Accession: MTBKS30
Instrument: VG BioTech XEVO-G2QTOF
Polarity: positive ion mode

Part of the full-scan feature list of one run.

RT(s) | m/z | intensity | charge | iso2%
547 | 224.161 | 1.8e2 | - | -
548 | 213.188 | 1.2e2 | - | -
548 | 112.521 | 2.7e2 | - | -
548 | 355.102 | 2.2e2 | - | -
548 | 181.158 | 1.7e2 | - | -
548 | 223.990 | 2.1e2 | - | -
548 | 279.229 | 2.0e2 | - | -
549 | 255.231 | 2.0e2 | - | -
549 | 148.063 | 2.2e2 | - | -
549 | 223.987 | 2.0e2 | - | -
549 | 297.239 | 1.9e2 | - | -
549 | 131.534 | 2.1e2 | - | -
549 | 200.197 | 1.8e2 | - | -
549 | 335.199 | 1.2e2 | - | -
550 | 140.994 | 2.4e2 | - | -
550 | 279.233 | 2.0e2 | - | -
550 | 171.147 | 1.7e2 | - | -
550 | 130.050 | 2.3e2 | - | -
550 | 186.985 | 2.2e2 | - | -
550 | 141.983 | 1.9e2 | - | -
550 | 449.104 | 2.9e2 | - | -
550 | 102.033 | 1.9e2 | - | -
550 | 381.077 | 1.5e2 | - | -
550 | 251.140 | 1.4e2 | - | -
550 | 130.008 | 1.3e2 | - | -
551 | 188.955 | 1.5e2 | - | -
551 | 156.989 | 2.1e2 | - | -
551 | 91.503 | 1.8e2 | - | -
551 | 149.022 | 1.3e2 | - | -
551 | 200.203 | 2.6e2 | - | -
551 | 186.980 | 2.1e2 | - | -
551 | 94.045 | 1.9e2 | - | -
551 | 520.351 | 1.5e2 | - | -
551 | 106.086 | 1.4e2 | - | -
551 | 256.916 | 1.4e2 | - | -
551 | 132.530 | 1.2e2 | - | -
552 | 141.984 | 2.4e2 | - | -
552 | 281.241 | 1.3e2 | - | -
552 | 130.048 | 3.1e2 | - | -
552 | 147.932 | 2.3e2 | - | -
552 | 284.334 | 2.3e2 | - | -
552 | 142.126 | 2.0e2 | - | -
552 | 101.070 | 1.7e2 | - | -
552 | 381.081 | 1.5e2 | - | -
553 | 113.017 | 3.4e2 | - | -
553 | 255.235 | 1.8e2 | - | -
553 | 297.242 | 1.7e2 | - | -
554 | 158.963 | 2.4e2 | - | -
554 | 381.076 | 1.8e2 | - | -
554 | 186.984 | 3.0e2 | - | -
554 | 158.959 | 2.6e2 | - | -
556 | 106.084 | 1.3e2 | - | -
556 | 99.512 | 1.3e2 | - | -
556 | 279.236 | 2.2e2 | - | -
556 | 141.982 | 2.0e2 | - | -
556 | 109.521 | 1.5e2 | - | -
556 | 153.127 | 1.3e2 | - | -
557 | 478.301 | 2.5e2 | - | -
557 | 255.230 | 2.0e2 | - | -
557 | 130.007 | 1.8e2 | - | -
557 | 148.061 | 1.6e2 | - | -
557 | 224.164 | 2.9e2 | - | -
557 | 158.001 | 2.0e2 | - | -
557 | 182.963 | 1.8e2 | - | -
557 | 112.516 | 2.0e2 | - | -
557 | 163.044 | 3.1e2 | - | -
557 | 94.046 | 1.4e2 | - | -
557 | 130.050 | 1.5e2 | - | -
557 | 327.076 | 1.2e2 | - | -
558 | 186.979 | 2.5e2 | - | -
558 | 381.077 | 1.4e2 | - | -
558 | 141.985 | 2.1e2 | - | -
558 | 223.989 | 2.0e2 | - | -
558 | 355.101 | 1.4e2 | - | -
558 | 521.327 | 1.3e2 | - | -
558 | 130.013 | 1.3e2 | - | -
558 | 106.087 | 1.3e2 | - | -
558 | 190.957 | 1.4e2 | - | -
558 | 355.096 | 1.4e2 | - | -
559 | 279.226 | 2.1e2 | - | -
559 | 224.167 | 2.0e2 | - | -
559 | 195.994 | 1.4e2 | - | -
559 | 101.071 | 1.2e2 | - | -
559 | 449.105 | 2.8e2 | - | -
559 | 153.124 | 1.2e2 | - | -
559 | 151.037 | 2.2e2 | - | -
559 | 85.076 | 1.4e2 | - | -
559 | 140.994 | 1.4e2 | - | -
559 | 142.122 | 3.0e2 | - | -
559 | 112.520 | 2.1e2 | - | -
559 | 449.114 | 1.5e2 | - | -
559 | 130.052 | 1.5e2 | - | -
560 | 158.961 | 2.0e2 | - | -
560 | 110.020 | 1.6e2 | - | -
560 | 169.089 | 1.2e2 | - | -
560 | 520.330 | 2.7e2 | 1 | -
561 | 91.501 | 2.5e2 | - | -
561 | 141.978 | 1.6e2 | - | -
561 | 132.532 | 1.2e2 | - | -
561 | 186.981 | 3.6e2 | - | -
561 | 131.532 | 1.9e2 | - | -
561 | 148.061 | 1.8e2 | - | -
562 | 520.348 | 3.0e2 | - | -
562 | 130.048 | 2.5e2 | - | -
562 | 160.982 | 1.4e2 | - | -
562 | 94.044 | 1.3e2 | - | -
562 | 186.982 | 3.7e2 | - | -
562 | 281.245 | 1.9e2 | - | -
563 | 353.083 | 1.3e2 | - | -
563 | 279.232 | 3.3e2 | - | -
563 | 355.100 | 2.3e2 | - | -
563 | 190.955 | 2.2e2 | - | -
563 | 297.247 | 1.6e2 | - | -
563 | 91.504 | 2.8e2 | - | -
563 | 311.264 | 2.0e2 | - | -
563 | 284.907 | 1.4e2 | - | -
563 | 160.095 | 1.3e2 | - | -
564 | 140.995 | 2.0e2 | - | -
564 | 279.236 | 2.6e2 | - | -
564 | 148.061 | 1.5e2 | - | -
566 | 112.518 | 4.2e2 | - | -
566 | 90.508 | 4.1e2 | - | -
566 | 158.003 | 2.7e2 | - | -
566 | 94.045 | 2.1e2 | - | -
566 | 113.016 | 2.1e2 | - | -
566 | 130.049 | 1.8e2 | - | -
566 | 295.229 | 1.5e2 | - | -
566 | 101.072 | 1.4e2 | - | -
566 | 171.150 | 1.3e2 | - | -
566 | 353.207 | 1.2e2 | - | -
566 | 449.102 | 2.9e2 | - | -
566 | 130.005 | 1.3e2 | - | -
566 | 141.981 | 1.9e2 | - | -
566 | 223.992 | 1.8e2 | - | -
566 | 297.241 | 1.4e2 | - | -
567 | 142.126 | 1.5e2 | - | -
567 | 255.231 | 2.2e2 | - | -
567 | 279.230 | 1.4e2 | - | -
567 | 101.069 | 1.2e2 | - | -
567 | 381.085 | 1.9e2 | - | -
567 | 151.036 | 1.4e2 | - | -
567 | 149.931 | 1.9e2 | - | -
567 | 171.144 | 1.3e2 | - | -
568 | 188.960 | 2.1e2 | - | -
568 | 157.999 | 1.3e2 | - | -
568 | 176.091 | 1.3e2 | - | -
568 | 101.072 | 1.6e2 | - | -
568 | 284.911 | 1.7e2 | - | -
569 | 224.169 | 2.7e2 | - | -
569 | 142.990 | 1.3e2 | - | -
569 | 182.962 | 1.5e2 | - | -
569 | 195.990 | 1.4e2 | - | -
569 | 147.930 | 1.3e2 | - | -
570 | 113.017 | 2.7e2 | - | -
570 | 91.503 | 2.5e2 | - | -
570 | 281.246 | 2.1e2 | - | -
570 | 195.993 | 1.3e2 | - | -
570 | 381.073 | 1.3e2 | - | -
570 | 227.205 | 1.3e2 | - | -
570 | 335.197 | 1.4e2 | - | -
570 | 297.243 | 1.4e2 | - | -
570 | 151.032 | 1.2e2 | - | -
570 | 241.214 | 1.4e2 | - | -
571 | 224.164 | 2.9e2 | - | -
571 | 355.102 | 2.2e2 | - | -
571 | 140.997 | 2.1e2 | - | -
571 | 158.960 | 2.3e2 | - | -
571 | 142.126 | 2.0e2 | - | -
571 | 158.001 | 2.0e2 | - | -
571 | 149.934 | 1.4e2 | - | -
571 | 141.982 | 2.2e2 | - | -
571 | 148.059 | 1.6e2 | - | -
571 | 94.045 | 1.3e2 | - | -
572 | 130.047 | 2.0e2 | - | -
572 | 101.074 | 1.2e2 | - | -
572 | 195.994 | 1.6e2 | - | -
572 | 311.258 | 1.4e2 | - | -
572 | 151.037 | 1.3e2 | - | -
572 | 284.911 | 1.8e2 | - | -
572 | 449.100 | 1.9e2 | - | -
572 | 279.232 | 1.8e2 | - | -
573 | 449.110 | 3.1e2 | - | -
573 | 141.980 | 2.9e2 | - | -
573 | 353.206 | 1.3e2 | - | -
573 | 279.236 | 2.9e2 | - | -
573 | 94.044 | 1.6e2 | - | -
574 | 147.930 | 1.8e2 | - | -
574 | 286.905 | 1.3e2 | - | -
574 | 182.961 | 1.6e2 | - | -
574 | 158.965 | 1.3e2 | - | -
574 | 101.071 | 1.2e2 | - | -
574 | 279.232 | 2.7e2 | - | -
574 | 130.049 | 2.5e2 | - | -
574 | 149.931 | 1.7e2 | - | -
574 | 113.015 | 3.4e2 | - | -
574 | 281.241 | 1.5e2 | - | -
574 | 176.089 | 1.3e2 | - | -
575 | 227.195 | 1.2e2 | - | -
576 | 113.017 | 2.8e2 | - | -
577 | 143.958 | 1.4e2 | - | -
